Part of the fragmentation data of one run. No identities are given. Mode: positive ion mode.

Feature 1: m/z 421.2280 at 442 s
111.0462 : 30
112.1172 : 45
121.1097 : 29
123.0788 : 30
149.0263 : 61
206.1294 : 43
207.0693 : 36
241.1223 : 27
277.1814 : 44
305.2154 : 48
317.1820 : 46
321.2257 : 38
333.2388 : 71
343.2013 : 42
359.2594 : 61
363.1839 : 46
363.2151 : 100
364.2216 : 31
377.2232 : 33
403.2393 : 28
403.2547 : 43
404.2920 : 30

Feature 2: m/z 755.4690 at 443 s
76.0539 : 2
127.0460 : 1
140.0728 : 1
214.1519 : 1
341.2524 : 1
346.1689 : 1
348.2663 : 1
421.2122 : 1
430.1642 : 1
508.1474 : 1
535.1264 : 1
550.7024 : 2
555.2901 : 2
588.8765 : 1
616.3567 : 1
629.3232 : 1
640.7766 : 1
653.3403 : 1
677.3798 : 1
737.4220 : 2
741.9376 : 1
755.4756 : 100

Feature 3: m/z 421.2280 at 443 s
112.1125 : 26
135.0845 : 27
135.1168 : 35
149.1371 : 26
190.1310 : 29
207.0665 : 37
275.2469 : 32
277.1730 : 34
320.2204 : 26
321.2216 : 40
333.2091 : 39
333.2307 : 22
333.2444 : 96
334.2431 : 30
339.1773 : 26
359.2265 : 32
359.2578 : 32
363.2285 : 41
385.2499 : 30
403.2473 : 100
403.2698 : 24
404.2274 : 31

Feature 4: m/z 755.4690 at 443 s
133.0629 : 1
219.1255 : 1
249.1374 : 1
293.1769 : 2
334.9157 : 1
404.2141 : 1
425.1958 : 1
427.2604 : 1
491.3219 : 3
535.3752 : 2
543.3894 : 2
577.8616 : 2
599.2676 : 2
606.3651 : 1
651.0337 : 2
655.2997 : 3
706.4609 : 1
729.4359 : 1
733.2906 : 2
737.4980 : 1
748.2758 : 2
755.4767 : 100

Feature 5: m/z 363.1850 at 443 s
121.0481 : 7
123.0790 : 12
132.0768 : 7
133.0321 : 7
133.0782 : 9
137.1001 : 9
149.0228 : 100
159.1164 : 16
207.0632 : 22
207.0737 : 16
210.0904 : 10
245.1346 : 8
275.1983 : 18
281.1804 : 7
282.0869 : 10
301.2245 : 18
305.1595 : 7
305.1718 : 31
323.1278 : 8
345.1625 : 11
345.2028 : 26
346.2325 : 10

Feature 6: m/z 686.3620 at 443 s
89.0587 : 5
133.0875 : 22
135.0831 : 9
177.1114 : 13
205.0891 : 2
221.1395 : 2
267.1221 : 2
269.0482 : 3
299.1313 : 100
300.1320 : 20
343.1576 : 12
352.2713 : 3
392.2158 : 2
397.2277 : 2
431.2085 : 4
558.1968 : 3
570.3071 : 2
592.3372 : 3
664.7789 : 3
669.3534 : 24
670.3436 : 5
670.3660 : 6

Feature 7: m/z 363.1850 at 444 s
83.0932 : 19
109.0682 : 11
121.1059 : 16
126.1003 : 13
135.0791 : 16
137.0988 : 11
149.0224 : 100
181.0857 : 12
189.0571 : 12
207.0660 : 35
222.1504 : 10
238.1437 : 12
265.1885 : 12
275.1965 : 22
275.2054 : 18
282.1829 : 13
289.1887 : 12
303.1965 : 17
305.0935 : 11
305.1847 : 30
305.2021 : 11
345.2079 : 47

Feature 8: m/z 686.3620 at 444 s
89.0592 : 9
89.0632 : 4
133.0857 : 17
135.0764 : 4
169.0965 : 4
177.1156 : 7
266.1046 : 3
299.1281 : 100
299.1656 : 3
300.1335 : 16
343.1485 : 6
343.1660 : 8
383.7534 : 4
387.1778 : 7
431.1990 : 7
475.8044 : 4
581.2897 : 4
631.4204 : 4
642.3386 : 3
669.3218 : 9
669.3543 : 7
670.3436 : 8

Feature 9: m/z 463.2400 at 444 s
135.0777 : 25
207.0653 : 21
207.0796 : 20
261.1575 : 25
319.1924 : 21
357.2416 : 39
375.2310 : 23
375.2532 : 100
376.2589 : 34
381.2599 : 21
381.2773 : 29
382.2097 : 24
401.2710 : 42
403.2075 : 36
403.2254 : 39
404.2566 : 22
405.2186 : 25
405.2374 : 24
405.2614 : 45
409.2276 : 21
417.2221 : 21
445.2546 : 45

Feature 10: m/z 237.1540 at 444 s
79.0561 : 11
91.0563 : 28
95.0876 : 58
95.0921 : 19
105.0684 : 24
107.0855 : 39
109.0654 : 12
109.1018 : 32
119.0879 : 38
121.0979 : 18
121.1032 : 13
123.0807 : 13
135.1211 : 23
137.0961 : 100
138.1003 : 14
144.0823 : 10
156.0420 : 14
159.1163 : 15
161.1332 : 10
177.1690 : 12
179.0790 : 16
179.1434 : 22

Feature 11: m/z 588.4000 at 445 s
101.0611 : 47
103.0749 : 43
103.0823 : 38
115.0782 : 27
117.0934 : 97
161.1176 : 100
176.1349 : 25
179.1139 : 41
219.1551 : 33
301.1874 : 26
321.2362 : 25
323.1522 : 33
336.2270 : 30
379.7064 : 27
427.0078 : 63
446.2291 : 33
457.2265 : 48
484.0745 : 33
498.2827 : 29
552.3972 : 40
559.8828 : 27
570.3627 : 66

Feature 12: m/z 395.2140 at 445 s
126.1289 : 2
154.1241 : 7
172.1327 : 8
172.1416 : 2
193.1239 : 12
254.2119 : 100
367.2481 : 5

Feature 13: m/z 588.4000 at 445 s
59.0465 : 31
59.0538 : 49
103.0743 : 100
117.0894 : 57
139.0830 : 33
161.1209 : 50
175.1389 : 51
205.1497 : 54
207.0666 : 41
221.1454 : 28
241.1711 : 28
277.1906 : 25
318.2071 : 25
334.1714 : 31
408.8480 : 32
427.0126 : 52
469.0929 : 30
471.7920 : 27
489.3053 : 36
570.3386 : 28
571.3092 : 33
588.4082 : 77

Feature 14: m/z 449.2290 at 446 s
112.1119 : 31
119.0849 : 38
121.0776 : 33
121.1069 : 30
124.0890 : 32
149.0250 : 30
156.0820 : 33
190.0618 : 41
221.1169 : 39
253.1514 : 37
257.1038 : 31
332.1062 : 38
349.1111 : 32
361.2359 : 59
385.2471 : 29
387.2501 : 66
389.2352 : 100
391.2449 : 80
403.2529 : 34
431.2401 : 95
431.2565 : 43
431.2786 : 30

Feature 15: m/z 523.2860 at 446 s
112.1146 : 63
114.0946 : 47
149.0309 : 60
191.1075 : 48
194.1267 : 42
207.0749 : 41
254.1653 : 42
267.1298 : 55
281.1723 : 42
323.1295 : 44
351.1761 : 51
428.1861 : 47
441.2383 : 42
453.1232 : 100
453.2920 : 60
465.2289 : 43
465.2760 : 66
478.2216 : 41
487.7747 : 42
488.2297 : 52
505.2803 : 67
505.3120 : 42

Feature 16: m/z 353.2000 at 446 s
81.0742 : 83
105.0703 : 68
107.0885 : 52
112.1111 : 50
119.0866 : 100
133.1106 : 57
147.1224 : 52
150.0980 : 66
161.1342 : 65
165.1307 : 67
173.1365 : 57
212.1004 : 52
240.1027 : 54
272.1549 : 74
278.1898 : 60
289.2136 : 69
293.1706 : 50
295.2217 : 52
295.2343 : 55
297.0400 : 92
307.2097 : 88
321.2598 : 64

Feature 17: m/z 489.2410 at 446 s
121.0297 : 4
149.0220 : 27
149.0303 : 36
189.0558 : 23
207.0666 : 100
208.0680 : 7
221.1214 : 6
236.1248 : 4
247.0943 : 5
265.1027 : 33
266.1164 : 5
297.0413 : 23
297.0561 : 6
298.0433 : 4
355.0754 : 18
355.0937 : 19
356.0850 : 12
356.1028 : 4
413.1241 : 14
429.2195 : 4
431.2409 : 4
471.2426 : 5

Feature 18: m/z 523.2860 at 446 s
112.1139 : 7
121.1094 : 7
252.1356 : 6
284.2295 : 4
293.2177 : 4
297.1017 : 5
310.1172 : 6
326.2243 : 5
347.1560 : 5
353.2290 : 7
359.2142 : 5
411.2994 : 6
423.2151 : 6
427.0053 : 7
452.8185 : 9
463.2986 : 8
505.2850 : 9
505.3264 : 8
505.3616 : 5
506.2834 : 6
506.3158 : 5
523.2797 : 100

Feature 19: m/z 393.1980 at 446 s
109.0732 : 31
112.1144 : 24
133.1019 : 35
173.1352 : 21
197.0805 : 57
251.1417 : 27
305.1981 : 35
305.2182 : 20
305.2471 : 51
311.2184 : 30
321.1634 : 28
331.2573 : 23
333.1983 : 31
335.1367 : 23
335.1766 : 40
335.1915 : 45
335.2134 : 100
347.2954 : 26
357.2155 : 21
375.2321 : 27
375.2516 : 70
376.2499 : 29

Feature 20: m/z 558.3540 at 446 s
87.0419 : 23
87.0487 : 23
101.0599 : 100
112.1139 : 11
117.0529 : 9
133.0932 : 9
133.1031 : 10
167.0726 : 8
237.1095 : 21
237.1213 : 20
247.1479 : 10
255.1280 : 10
265.1069 : 11
344.2174 : 9
387.0874 : 9
413.6707 : 10
430.1590 : 8
455.0963 : 8
498.3190 : 8
518.2900 : 13
522.3433 : 9
541.3214 : 12

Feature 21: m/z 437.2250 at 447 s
133.1057 : 43
135.0788 : 50
152.1121 : 35
176.0903 : 42
197.0448 : 52
277.1244 : 47
277.1794 : 57
291.1644 : 45
305.2031 : 37
317.1673 : 56
333.2002 : 39
349.2130 : 51
349.2325 : 37
375.2823 : 38
377.2307 : 44
379.2104 : 40
379.2494 : 100
391.2349 : 35
406.1998 : 38
419.2265 : 41
419.2432 : 69
419.2652 : 97

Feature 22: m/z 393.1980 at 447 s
109.0998 : 19
150.0952 : 26
173.0872 : 31
197.0787 : 56
207.1430 : 20
218.1716 : 30
221.1738 : 23
252.1497 : 45
255.1208 : 18
264.1795 : 26
275.1722 : 33
305.2430 : 33
305.2542 : 31
332.2239 : 19
333.2049 : 51
335.1836 : 100
335.2279 : 59
347.2601 : 20
349.2337 : 22
350.2440 : 26
375.2481 : 48
376.2607 : 21

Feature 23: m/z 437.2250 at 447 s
112.1139 : 40
206.1526 : 49
208.0719 : 37
234.1918 : 40
249.2182 : 42
275.1750 : 38
276.1706 : 59
279.1668 : 39
303.1508 : 83
349.2369 : 75
356.2107 : 39
356.2340 : 41
361.1556 : 39
361.2104 : 49
377.2260 : 43
379.2491 : 100
393.2631 : 41
401.7703 : 57
419.2352 : 100
419.2758 : 55
420.2457 : 70
420.2747 : 56

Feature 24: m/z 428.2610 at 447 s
109.1025 : 2
154.1220 : 6
172.1323 : 6
204.0776 : 4
254.2125 : 100
255.2176 : 16
428.2557 : 2

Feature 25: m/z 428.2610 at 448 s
154.1230 : 7
172.1327 : 5
172.1440 : 3
204.0741 : 4
254.2121 : 100
255.2168 : 13
255.2303 : 2
410.2423 : 3
428.2657 : 3

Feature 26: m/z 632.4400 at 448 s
97.0712 : 25
101.0606 : 19
103.0758 : 57
103.0820 : 21
115.0731 : 31
133.0693 : 20
147.1012 : 86
147.1102 : 26
161.1177 : 100
205.1425 : 40
219.1624 : 42
220.1599 : 24
277.2088 : 17
388.3653 : 23
463.3487 : 28
485.2869 : 16
490.3320 : 17
550.2788 : 31
615.3584 : 29
615.4581 : 19
616.4373 : 21
632.4369 : 47

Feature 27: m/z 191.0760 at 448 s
79.0561 : 19
81.0361 : 19
91.0522 : 24
91.0639 : 12
93.0680 : 30
105.0733 : 26
107.0879 : 28
109.0320 : 39
121.1051 : 29
129.0739 : 16
130.0686 : 13
133.0645 : 43
133.0728 : 15
135.0454 : 23
147.0840 : 14
148.0527 : 31
151.0543 : 75
165.0748 : 20
175.0769 : 100
176.0836 : 66
189.0677 : 13
191.0765 : 41

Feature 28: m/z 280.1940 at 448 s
79.0624 : 9
91.0574 : 14
95.0855 : 100
100.0816 : 9
100.1126 : 8
107.0840 : 23
107.0918 : 27
109.1033 : 50
121.0711 : 8
121.0997 : 19
123.0848 : 15
133.1019 : 9
135.1134 : 9
135.1206 : 19
153.1203 : 9
179.1088 : 10
181.1261 : 8
201.0477 : 27
202.0474 : 31
207.1016 : 39
222.1382 : 9
265.1785 : 22

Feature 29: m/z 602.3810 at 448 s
87.0476 : 55
89.0603 : 12
101.0542 : 13
101.0588 : 46
101.0681 : 30
112.1126 : 16
135.0820 : 17
153.0929 : 13
170.1164 : 35
207.0632 : 14
265.1089 : 15
394.2656 : 17
397.2260 : 21
414.2424 : 21
414.2589 : 23
509.8050 : 15
560.2985 : 14
566.3337 : 20
585.2517 : 19
585.2772 : 13
585.3009 : 13
602.3794 : 100

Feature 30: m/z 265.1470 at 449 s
79.0545 : 5
81.0732 : 9
91.0546 : 6
97.1020 : 6
121.0281 : 40
135.1176 : 8
139.0367 : 11
149.0227 : 100
149.0329 : 35
150.0284 : 8
159.1159 : 8
167.0763 : 5
174.1324 : 7
189.0523 : 5
207.0650 : 16
208.0697 : 6
208.1123 : 7
222.1258 : 8
236.1428 : 7
237.1565 : 5
250.1673 : 7
250.1870 : 6

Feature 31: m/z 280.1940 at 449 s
93.0691 : 15
95.0862 : 100
96.0944 : 13
105.0693 : 8
107.0832 : 11
107.0970 : 18
111.0824 : 14
119.0831 : 16
121.0999 : 14
123.0801 : 12
135.1185 : 17
137.1333 : 9
153.1307 : 17
179.1089 : 15
192.0879 : 8
201.0484 : 52
202.0541 : 55
207.1009 : 50
207.1155 : 10
222.1281 : 9
264.1753 : 13
265.1802 : 9

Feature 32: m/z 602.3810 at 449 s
87.0449 : 43
87.0498 : 17
101.0591 : 62
117.0561 : 12
133.0937 : 11
170.1161 : 17
177.1184 : 11
207.0629 : 23
227.1264 : 15
265.1007 : 15
277.1683 : 15
349.1635 : 11
355.1392 : 11
400.2533 : 11
461.2236 : 12
465.2003 : 15
465.7915 : 12
475.7390 : 11
544.3174 : 16
567.3009 : 18
597.3055 : 15
602.3727 : 100

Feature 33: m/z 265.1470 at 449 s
67.0599 : 6
81.0700 : 5
91.0560 : 6
104.0266 : 5
109.1010 : 10
121.0262 : 30
121.0342 : 18
121.0998 : 4
122.0363 : 5
135.1170 : 5
149.0244 : 100
159.1211 : 5
161.1056 : 5
193.1020 : 5
207.0680 : 12
208.1033 : 5
208.1152 : 8
222.1290 : 6
232.0812 : 5
235.1380 : 5
238.1650 : 8
251.1765 : 10

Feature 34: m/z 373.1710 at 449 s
77.0386 : 15
105.0352 : 47
105.0402 : 29
106.0315 : 15
121.1038 : 17
135.0806 : 17
149.1414 : 15
171.0884 : 15
172.1188 : 15
204.0759 : 37
205.1069 : 21
225.0241 : 15
235.0952 : 33
238.1701 : 16
247.0879 : 14
257.1595 : 14
291.1639 : 17
315.1546 : 46
333.1705 : 100
355.1850 : 20
355.2010 : 16
358.1858 : 14

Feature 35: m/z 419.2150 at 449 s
112.1120 : 42
123.0818 : 75
149.0264 : 41
193.1215 : 43
214.1278 : 41
249.1512 : 39
291.1695 : 47
308.1693 : 39
317.2094 : 47
320.1989 : 58
331.2204 : 75
357.2426 : 100
359.1750 : 56
361.1972 : 82
361.2350 : 55
375.2295 : 52
383.3217 : 43
401.2288 : 74
401.2424 : 39
401.3273 : 39
402.2231 : 68
402.2410 : 47

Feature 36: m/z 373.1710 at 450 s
79.0588 : 20
95.0864 : 18
95.0907 : 18
100.1129 : 22
105.0345 : 33
161.1041 : 30
173.1279 : 17
186.1023 : 25
195.1543 : 21
204.0398 : 19
261.1493 : 23
273.1043 : 22
292.1714 : 23
292.2344 : 26
314.0922 : 19
314.1736 : 25
315.1485 : 22
325.1891 : 21
327.2320 : 41
332.1878 : 21
333.1743 : 100
356.1311 : 19

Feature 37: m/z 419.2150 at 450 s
114.0911 : 35
119.0891 : 29
137.0953 : 32
140.1122 : 26
140.1470 : 36
143.1013 : 28
149.1068 : 25
191.0732 : 37
257.1273 : 29
277.1840 : 27
331.2307 : 29
357.2441 : 30
360.2799 : 33
361.1977 : 80
361.2274 : 40
361.2460 : 47
367.7098 : 28
394.3044 : 25
401.2200 : 33
401.2302 : 100
402.2566 : 76
402.3183 : 40

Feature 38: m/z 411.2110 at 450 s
97.0666 : 9
101.0591 : 13
121.1009 : 32
123.0793 : 10
135.1173 : 13
137.0955 : 13
149.0223 : 10
149.1311 : 11
163.1108 : 18
163.1184 : 19
164.1151 : 10
173.1010 : 14
179.0998 : 9
191.1091 : 15
203.1315 : 26
209.1465 : 13
247.1730 : 65
265.1792 : 100
283.1543 : 14
295.1653 : 15
337.1549 : 9
393.2468 : 10

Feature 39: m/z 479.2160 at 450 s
308.1500 : 100
391.2835 : 14
417.2952 : 13
419.2322 : 19

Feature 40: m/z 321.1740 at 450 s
81.0681 : 51
109.1057 : 83
110.0589 : 46
121.1050 : 74
123.0791 : 97
131.0857 : 68
137.0924 : 63
147.0082 : 48
147.0756 : 44
155.0891 : 88
159.1167 : 58
177.1287 : 56
193.1097 : 51
193.1407 : 48
212.1533 : 51
240.1183 : 100
240.1820 : 49
263.1655 : 83
275.1800 : 46
275.2027 : 96
303.1909 : 85
307.2301 : 76

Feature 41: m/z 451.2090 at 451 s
199.1234 : 46
260.1437 : 43
263.1651 : 38
288.2690 : 47
365.2051 : 43
389.2635 : 54
391.2495 : 68
407.2745 : 51
433.2473 : 100

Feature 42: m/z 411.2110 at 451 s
101.0573 : 16
111.0445 : 12
121.1022 : 45
139.1109 : 19
146.1021 : 13
149.0971 : 32
151.1185 : 13
163.1119 : 54
165.0887 : 13
173.0856 : 14
235.1367 : 12
247.1708 : 78
265.1787 : 100
265.1972 : 27
266.1751 : 13
275.1720 : 14
283.1569 : 20
308.2715 : 14
355.1904 : 12
371.1920 : 21
393.2459 : 20
394.2393 : 19

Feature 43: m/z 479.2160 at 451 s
221.1339 : 15
308.1474 : 100
377.2661 : 22
391.2817 : 13
398.2704 : 13
417.2955 : 13
419.2421 : 19
421.2444 : 17
430.2473 : 15
461.2377 : 16

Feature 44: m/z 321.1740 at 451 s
91.0527 : 47
95.0893 : 43
105.0680 : 72
111.0461 : 34
123.0871 : 34
135.0813 : 49
135.1147 : 34
137.0938 : 53
140.1403 : 34
159.1231 : 43
163.0709 : 40
179.1134 : 33
188.0782 : 33
222.1102 : 60
259.2175 : 50
260.2302 : 64
263.1597 : 42
276.1933 : 64
279.2391 : 41
280.1530 : 34
303.2057 : 100
303.2632 : 62

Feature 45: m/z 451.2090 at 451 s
111.0937 : 27
181.1251 : 30
195.1087 : 32
237.1153 : 43
315.1734 : 31
329.2069 : 29
363.2579 : 30
370.2287 : 27
389.2787 : 27
391.2145 : 45
391.2427 : 64
392.2399 : 32
393.1915 : 29
393.2610 : 42
394.2370 : 42
397.2442 : 29
405.2012 : 39
407.3315 : 30
411.2248 : 27
423.7176 : 30
433.2557 : 100
434.3212 : 44

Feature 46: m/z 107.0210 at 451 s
50.0181 : 2
51.0210 : 4
53.0413 : 3
63.0224 : 2
65.0393 : 2
66.0536 : 3
77.0394 : 100
78.0429 : 4
78.0515 : 3
79.0545 : 5
81.0336 : 12

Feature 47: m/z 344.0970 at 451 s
93.0730 : 50
112.1227 : 54
121.1022 : 46
133.0682 : 55
139.0547 : 40
161.0935 : 38
162.0496 : 75
163.0760 : 49
185.1350 : 40
199.1518 : 54
217.0862 : 100
241.1614 : 49
262.1116 : 42
262.1381 : 39
262.1676 : 62
262.2194 : 53
270.2304 : 43
285.2273 : 56
297.1768 : 51
302.1602 : 64
326.1730 : 68
327.1562 : 38

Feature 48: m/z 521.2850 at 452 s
112.1114 : 100
138.1042 : 47
209.0780 : 38
247.0969 : 41
250.1502 : 42
265.1290 : 38
268.2142 : 40
300.1932 : 46
343.1871 : 41
353.1968 : 43
354.9503 : 45
433.2889 : 54
461.2570 : 80
462.3030 : 40
463.2525 : 97
463.2775 : 44
478.3306 : 49
485.2619 : 42
503.2943 : 54
503.3286 : 52
503.3471 : 50
506.2371 : 48

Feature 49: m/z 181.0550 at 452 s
57.9385 : 7
77.0377 : 10
91.0537 : 11
92.0605 : 6
98.9636 : 100
115.0610 : 14
122.0735 : 7
127.0547 : 11
128.0645 : 7
135.0801 : 7
139.0389 : 6
139.0584 : 10
140.0507 : 8
141.0779 : 9
153.0677 : 7
154.0682 : 6
154.0746 : 7
165.0690 : 16
165.0787 : 5
166.0687 : 8
167.0741 : 8
167.0856 : 9

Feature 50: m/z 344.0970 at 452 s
85.0722 : 74
107.0850 : 100
109.0575 : 42
135.0889 : 55
145.1000 : 41
149.0969 : 52
173.1345 : 42
185.1043 : 50
187.1182 : 42
188.1114 : 46
193.1155 : 42
202.0888 : 47
217.1396 : 41
221.0895 : 51
226.1833 : 45
277.7226 : 42
285.1187 : 52
287.1694 : 50
299.1351 : 52
303.1544 : 55
303.1842 : 44
304.2027 : 44

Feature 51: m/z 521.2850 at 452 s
235.1273 : 38
242.1486 : 56
279.1864 : 38
300.0143 : 67
319.1676 : 38
335.1826 : 41
347.1889 : 36
347.2872 : 50
352.1949 : 36
416.9118 : 41
417.2198 : 48
433.2565 : 58
433.2991 : 58
459.2697 : 56
461.2726 : 75
463.2452 : 53
463.2672 : 100
473.7523 : 45
503.1797 : 46
503.2906 : 43
503.3059 : 49
504.2857 : 65

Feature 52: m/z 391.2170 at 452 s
109.1069 : 23
113.0279 : 18
135.0910 : 15
193.0876 : 27
195.0949 : 18
195.1110 : 18
205.1228 : 21
251.1330 : 19
253.1417 : 51
303.2017 : 32
310.2763 : 20
330.2423 : 20
331.1931 : 35
332.1960 : 21
333.1747 : 20
333.2044 : 100
334.2115 : 41
350.1324 : 24
373.1906 : 43
373.2080 : 16
373.2259 : 25
373.2394 : 44

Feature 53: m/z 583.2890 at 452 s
155.1332 : 14
166.1672 : 13
207.0718 : 18
312.2668 : 13
327.1348 : 13
349.1929 : 15
360.6503 : 16
395.2018 : 100
395.2173 : 44
399.1319 : 16
423.2025 : 42
437.2167 : 30
449.2992 : 17
453.2798 : 14
461.1772 : 21
483.1262 : 25
484.1348 : 15
525.3044 : 16
543.1489 : 24
566.2229 : 14
566.2643 : 14
566.3431 : 13

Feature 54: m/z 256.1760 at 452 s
105.0724 : 9
117.0625 : 5
144.0834 : 5
159.1177 : 4
161.1009 : 6
170.1005 : 17
171.1069 : 5
171.1219 : 8
184.1112 : 22
185.1194 : 100
185.1284 : 37
186.1272 : 20
187.1511 : 6
198.1214 : 14
198.1342 : 5
199.1355 : 31
199.1453 : 11
208.1252 : 6
212.1443 : 6
213.1531 : 6
213.1641 : 5
227.1697 : 7

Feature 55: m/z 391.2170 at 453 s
123.0860 : 26
161.1328 : 15
193.1346 : 17
195.1040 : 68
223.1015 : 21
253.1407 : 20
253.1499 : 26
254.1460 : 15
297.2051 : 16
303.1915 : 17
303.2268 : 23
331.1861 : 44
333.1757 : 22
333.2029 : 100
334.1797 : 27
346.2408 : 27
347.2094 : 20
347.2252 : 25
373.1942 : 29
373.2333 : 83
373.2470 : 22
374.2421 : 17

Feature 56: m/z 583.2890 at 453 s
112.1134 : 72
124.0876 : 39
210.1528 : 32
211.1018 : 39
245.1552 : 58
254.1971 : 31
315.6662 : 34
317.2333 : 37
335.1136 : 30
357.1701 : 45
393.6991 : 31
395.1969 : 90
395.2115 : 100
409.2096 : 98
409.2261 : 51
423.2156 : 71
441.2194 : 30
447.2121 : 33
466.2894 : 31
502.2815 : 32
543.1452 : 91
554.8716 : 33

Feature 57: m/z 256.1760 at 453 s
107.0640 : 9
157.0948 : 6
158.0996 : 6
159.0836 : 8
160.0927 : 6
171.1062 : 11
172.0981 : 7
172.1147 : 7
184.1146 : 10
185.1196 : 100
185.1300 : 28
186.1196 : 14
186.1328 : 8
198.1254 : 15
198.1348 : 25
199.0808 : 7
199.1324 : 37
199.1477 : 20
211.1593 : 6
213.1245 : 6
213.1563 : 10
227.1687 : 11

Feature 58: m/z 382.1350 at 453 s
97.1035 : 100
113.0611 : 42
123.0806 : 55
158.1223 : 73
159.1142 : 45
161.0646 : 55
164.0800 : 56
175.1230 : 48
189.1039 : 64
195.0974 : 57
223.1772 : 51
229.1662 : 41
257.0808 : 74
260.1147 : 41
265.1284 : 44
278.0659 : 45
288.1668 : 41
328.9931 : 59
346.2384 : 43
364.1924 : 56
364.2129 : 64
364.2443 : 56

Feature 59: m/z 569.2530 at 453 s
141.0609 : 4
141.0677 : 12
159.0766 : 8
181.0503 : 4
189.0541 : 7
207.0721 : 3
209.1197 : 18
219.1046 : 3
237.1124 : 100
238.1174 : 11
259.0928 : 20
293.1776 : 32
297.0463 : 4
355.0718 : 5
355.0836 : 13
368.2752 : 3
413.1201 : 10
413.1320 : 4
451.2411 : 6
452.2591 : 4
473.7487 : 3
569.2508 : 8

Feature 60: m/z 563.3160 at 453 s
133.0845 : 40
149.0212 : 43
208.1378 : 50
249.1839 : 42
279.2047 : 84
323.1812 : 45
347.4223 : 47
355.3015 : 44
382.2613 : 53
395.2394 : 76
397.0093 : 64
435.2283 : 44
463.1073 : 46
503.2615 : 48
503.2950 : 59
504.2646 : 58
505.0364 : 70
507.2131 : 47
519.4510 : 59
520.1766 : 44
545.3262 : 100
546.3089 : 49

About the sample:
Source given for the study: cover crops
Preparation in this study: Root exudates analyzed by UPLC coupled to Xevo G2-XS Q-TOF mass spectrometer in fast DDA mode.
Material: root exudate
Data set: CoverCrop RootExudates LCMS/MS DDA
